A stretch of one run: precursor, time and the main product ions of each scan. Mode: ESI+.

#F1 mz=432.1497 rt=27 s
432.1490:100
405.1339:50
374.1053:11
347.0964:15
298.1119:19
253.0692:16
245.1006:24
225.0752:19
213.0715:11
207.0668:10
183.0649:11
165.0536:19
136.0613:22
127.0383:14

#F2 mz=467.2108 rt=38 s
246.1035:12
245.0997:100
227.0883:5
214.0768:2
213.0728:16

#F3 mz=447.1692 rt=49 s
447.1655:23
421.1605:6
420.1587:17
419.1539:100
374.1090:11
348.0972:4
347.0969:26
284.1960:3
266.1888:7
253.0732:3
245.1033:4
225.0798:3
127.0391:4
85.0286:4

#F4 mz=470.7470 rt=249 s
470.7477:100
462.7539:6
462.2424:32
461.7424:56
452.7321:7
433.3525:12
432.3450:40
414.3372:8
268.0064:7
162.1285:19
145.0493:5
140.1035:6
127.0379:5
85.0300:7

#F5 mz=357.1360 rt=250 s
357.1332:7
251.1003:5
233.0770:6
198.0879:5
177.0903:5
175.0756:28
174.0623:6
165.0539:10
163.0413:14
151.0403:13
138.0607:9
137.0596:100
131.0497:7
122.0366:9

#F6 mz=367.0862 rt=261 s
323.0921:5
297.0657:6
285.0292:5
279.0432:10
270.0669:8
261.0264:6
252.0524:10
242.0731:5
237.0298:20
219.0184:12
149.0242:100
135.0447:9
131.0495:5
110.9752:5

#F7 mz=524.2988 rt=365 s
310.1320:2
309.1292:18
308.1257:100
239.1605:11

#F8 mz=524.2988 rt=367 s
310.1339:3
309.1288:19
308.1261:100
240.1665:2
239.1611:21

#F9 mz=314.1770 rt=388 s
314.1762:16
201.0899:3
162.0617:2
161.0611:31
157.0672:2
153.1161:3
139.0960:2
138.0929:22
135.0425:5
132.0531:5
131.0487:100
129.0679:2
112.0724:3
103.0545:28

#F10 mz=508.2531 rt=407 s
508.2523:12
477.7601:5
477.2581:19
476.7541:82
476.2554:100
462.7599:5
462.2518:8
455.2344:6
448.7239:6
448.2213:9
364.1921:5
337.2780:10
184.0718:18
120.0823:6

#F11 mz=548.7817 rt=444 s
548.7820:100
535.7896:3
535.2891:6
534.7859:7
479.2444:2
478.7426:4
478.2422:6
469.2644:2
461.2506:2
422.2054:3
421.7029:3
413.2260:2
412.7263:4
356.1808:4

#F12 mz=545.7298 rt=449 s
545.7341:100
535.2939:6
532.2312:15
531.7300:11
481.7067:6
481.2126:8
466.7160:6
410.1745:6
409.6707:9
130.0633:20

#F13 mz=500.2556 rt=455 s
500.2560:100
491.7537:3
486.7590:6
486.2613:10
436.7320:3
430.2132:3
429.7186:5
412.7198:5
412.2279:3
370.1870:3
364.1960:3
363.1898:3
356.1934:3
313.1366:3

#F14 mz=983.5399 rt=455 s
983.5405:100
981.5334:1
981.0303:1
980.5325:1
964.5653:1
963.5621:2
962.5626:2
816.4982:1
815.4890:1
716.4319:1
501.2599:1
500.7568:3
500.2567:5
358.2110:1

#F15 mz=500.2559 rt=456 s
500.2558:100
491.2508:3
487.2634:3
486.7619:5
486.2590:10
477.7487:3
436.7228:3
429.7191:7
420.7330:3
412.7244:6
364.7002:3
364.1962:6
363.1890:3
356.1822:5

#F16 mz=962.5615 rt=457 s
962.5607:58
862.4888:28
848.4744:29
815.4922:29
814.4897:62
716.4242:26
715.4211:62
604.3503:28
602.3373:57
505.2829:33
471.2971:62
358.2130:100
245.1309:25
211.1443:28

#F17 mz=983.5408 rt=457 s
983.5406:100
981.0323:1
964.5662:1
963.5651:2
962.5621:3
816.4930:1
815.4910:1
716.4242:1
604.3486:1
501.2605:1
500.7578:3
500.2556:4
359.2159:1
358.2121:1

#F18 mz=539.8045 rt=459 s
539.8046:100
526.8065:3
526.3112:6
525.8057:7
476.7729:3
474.2561:2
469.7660:4
469.2642:4
420.2348:2
419.7331:5
413.2248:2
412.7182:5
363.1871:2
356.1745:2

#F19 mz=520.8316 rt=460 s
490.2599:8
489.2503:17
461.2540:13
342.1828:11
341.3099:7
245.1292:10
217.1358:11
199.1812:13
195.1135:7
184.0748:100
125.0012:8
120.0790:19
104.1076:14
86.0973:18

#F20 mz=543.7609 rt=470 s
543.7627:100
530.2610:3
529.7719:8
479.2342:3
473.7295:3
408.2074:3
170.0607:3
130.0655:9

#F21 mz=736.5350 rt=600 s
736.5322:100
733.5932:5

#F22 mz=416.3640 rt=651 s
416.3663:15
205.1226:4
191.1105:11
177.0897:11
153.0541:7
152.0816:14
151.0765:100
150.0691:14
137.0684:4
122.0740:4

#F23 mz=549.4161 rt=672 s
549.4112:100
494.0031:28
405.2976:15
383.3099:20
355.2841:30

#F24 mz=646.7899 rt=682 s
622.4146:58
621.4154:48
563.3812:100
505.3341:99
447.2874:59
438.2932:52
409.3355:52
389.2517:90
380.7465:98
380.2515:43
351.2217:59
331.2204:47
117.0890:61

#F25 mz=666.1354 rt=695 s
621.4208:71
525.3470:48
505.3416:73
496.3314:55
467.3015:53
447.2957:75
438.2865:60
409.2644:100
389.2515:71
380.2481:45
351.2264:43
175.1337:62
119.0845:41
117.0901:46

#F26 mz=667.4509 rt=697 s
667.4510:100
622.4243:4
621.4254:5
563.3746:5
505.3324:6
496.3297:4
487.3253:4
467.3064:4
447.2910:6
438.2964:7
409.2612:5
389.2500:4
380.2504:5
117.0911:6

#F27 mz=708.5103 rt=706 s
665.4615:7
664.4579:47
663.4525:76
609.3996:9
608.3949:43
607.3931:100
553.3359:7
552.3318:30
551.3294:87
551.2322:4
497.2802:6
496.2698:21
495.2662:52
439.2050:13

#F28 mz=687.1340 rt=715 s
687.1354:100
685.4354:30
679.4606:4
621.4191:7
564.3756:3
563.3715:5
496.3316:6
467.3088:5
438.7914:5
438.2880:6
409.2664:4
380.7491:3
380.2453:6
233.1787:4

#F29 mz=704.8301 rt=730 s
680.4653:40
679.4550:62
621.4088:54
563.3757:57
525.3423:48
505.3335:52
496.3297:68
467.3082:100
438.7897:44
409.7695:45
409.2669:82
380.2446:66
175.1364:54
157.1210:62

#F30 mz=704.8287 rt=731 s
679.4628:49
621.4119:37
563.3738:40
525.8522:33
505.3306:47
496.3270:68
467.8138:41
467.3074:100
447.2926:55
438.2897:47
409.2677:60
389.2525:53
380.2466:54
371.2352:42

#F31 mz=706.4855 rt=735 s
706.4813:100
679.4507:6
621.4230:3
583.3942:3
563.3718:4
496.3308:4
467.8065:4
467.3125:6
448.2921:3
447.2922:7
438.2864:6
409.2641:7
389.2508:4
380.2477:4

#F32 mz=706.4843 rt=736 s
706.4840:100
679.4619:6
621.4207:5
563.3715:5
554.3788:4
505.3328:5
496.8270:5
467.3112:7
447.2873:5
438.7913:4
438.2858:6
409.2677:10
389.2547:5
380.2455:5

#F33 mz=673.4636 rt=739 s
607.4794:9
606.4793:47
605.4743:100
605.3672:5
461.3633:9
439.3787:6
406.3022:3
405.2976:11
383.3188:17

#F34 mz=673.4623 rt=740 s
607.4822:12
606.4772:43
605.4734:100
461.3775:5
405.3049:10
383.3164:17
183.1738:7

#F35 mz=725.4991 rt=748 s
725.4938:100
723.0003:4
685.4479:4
621.4341:5
496.8285:5
496.3359:6
467.3094:10
447.2941:5
438.7929:5
438.2919:9
409.2678:7
380.2438:7
342.2155:4
117.0929:5

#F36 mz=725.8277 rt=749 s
725.8305:100
583.3842:4
563.3795:4
525.3541:6
496.8300:6
496.3256:6
447.2934:6
438.7931:4
438.2852:9
409.7664:4
409.2667:10
380.2477:6
175.1388:4
117.0899:4

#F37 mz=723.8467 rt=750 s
686.4395:35
679.4689:43
621.4189:36
563.3731:63
467.8087:52
467.3063:33
447.2974:55
438.2864:69
409.2671:100
389.2514:66
371.2445:36
351.2230:43
233.1796:42
157.1208:35

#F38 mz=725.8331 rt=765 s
725.8291:100
496.3215:6
447.2965:7
409.2701:8

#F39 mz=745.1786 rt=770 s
745.1770:100
737.5002:6
679.4539:5
554.3713:4
525.3552:6
505.3349:6
496.3307:4
467.8064:6
467.3082:11
447.2909:5
438.2926:7
409.2609:8
380.2474:5
186.1261:5

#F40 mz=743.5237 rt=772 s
737.5016:82
621.4254:43
554.3718:62
525.8480:50
525.3545:100
505.3436:57
467.8100:54
467.3023:66
447.2992:42
389.2534:50
380.2485:50
371.2352:42
186.1237:59
117.0909:76

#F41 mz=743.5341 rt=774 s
738.5101:62
737.4984:62
621.4178:43
563.3762:53
554.3693:100
525.3546:59
496.8357:52
496.3293:55
467.3078:79
438.2886:87
409.2670:77
389.2480:57
186.1258:67
117.0914:70

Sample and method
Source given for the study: food metagenome
Instrument: maXis
Preparation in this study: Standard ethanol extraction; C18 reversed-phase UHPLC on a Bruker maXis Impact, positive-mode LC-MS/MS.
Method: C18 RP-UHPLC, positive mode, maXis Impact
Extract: ethanol
Data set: GFOP - Food - Plate10 complex condiments
